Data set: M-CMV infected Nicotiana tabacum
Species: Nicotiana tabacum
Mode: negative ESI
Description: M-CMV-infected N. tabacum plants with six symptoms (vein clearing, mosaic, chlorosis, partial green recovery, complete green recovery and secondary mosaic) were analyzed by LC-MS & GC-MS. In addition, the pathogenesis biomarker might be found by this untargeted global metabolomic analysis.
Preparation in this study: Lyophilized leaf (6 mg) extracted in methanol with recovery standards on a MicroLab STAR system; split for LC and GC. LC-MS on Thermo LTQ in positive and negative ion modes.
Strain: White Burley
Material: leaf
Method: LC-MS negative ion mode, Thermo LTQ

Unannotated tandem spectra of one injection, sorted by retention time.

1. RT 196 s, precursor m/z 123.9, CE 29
m/z	I
59.8	0.04
61.6	1.00
79.5	0.76
103.7	0.03
104.8	0.10
123.8	0.64

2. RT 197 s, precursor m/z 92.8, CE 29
m/z	I
91.9	0.15
92.9	1.00

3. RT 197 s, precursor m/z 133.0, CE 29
m/z	I
88.9	0.01
114.1	0.01
114.8	0.07
133.0	1.00

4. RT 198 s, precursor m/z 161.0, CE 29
m/z	I
72.8	0.21
88.9	0.14
96.9	0.13
100.7	0.24
112.8	0.23
116.8	1.00
130.9	0.51
132.9	0.26
142.9	0.14
160.9	0.16

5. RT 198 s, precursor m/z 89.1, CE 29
m/z	I
58.9	0.01
88.7	1.00

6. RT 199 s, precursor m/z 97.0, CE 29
m/z	I
52.7	0.03
96.7	1.00

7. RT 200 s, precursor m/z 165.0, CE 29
m/z	I
73.9	0.21
74.9	0.26
101.8	0.18
120.8	0.34
132.9	0.24
136.1	0.38
136.9	0.91
147.0	1.00
149.0	0.56
164.9	0.40

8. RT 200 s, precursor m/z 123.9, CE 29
m/z	I
59.8	0.04
61.8	1.00
79.5	0.83
104.8	0.07
123.8	0.42

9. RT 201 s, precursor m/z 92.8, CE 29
m/z	I
91.7	0.12
92.8	1.00

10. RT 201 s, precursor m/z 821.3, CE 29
m/z	I
666.4	0.03
698.4	1.00

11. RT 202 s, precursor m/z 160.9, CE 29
m/z	I
72.8	0.17
88.8	0.15
96.7	0.10
100.9	0.22
112.8	0.20
116.7	1.00
129.9	0.12
130.9	0.35
132.8	0.45
160.9	0.18

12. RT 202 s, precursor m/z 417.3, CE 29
m/z	I
124.9	0.12
173.0	0.79
174.1	0.05
187.0	0.97
188.1	0.10
247.0	1.00
248.0	0.13
261.0	0.94
262.1	0.12
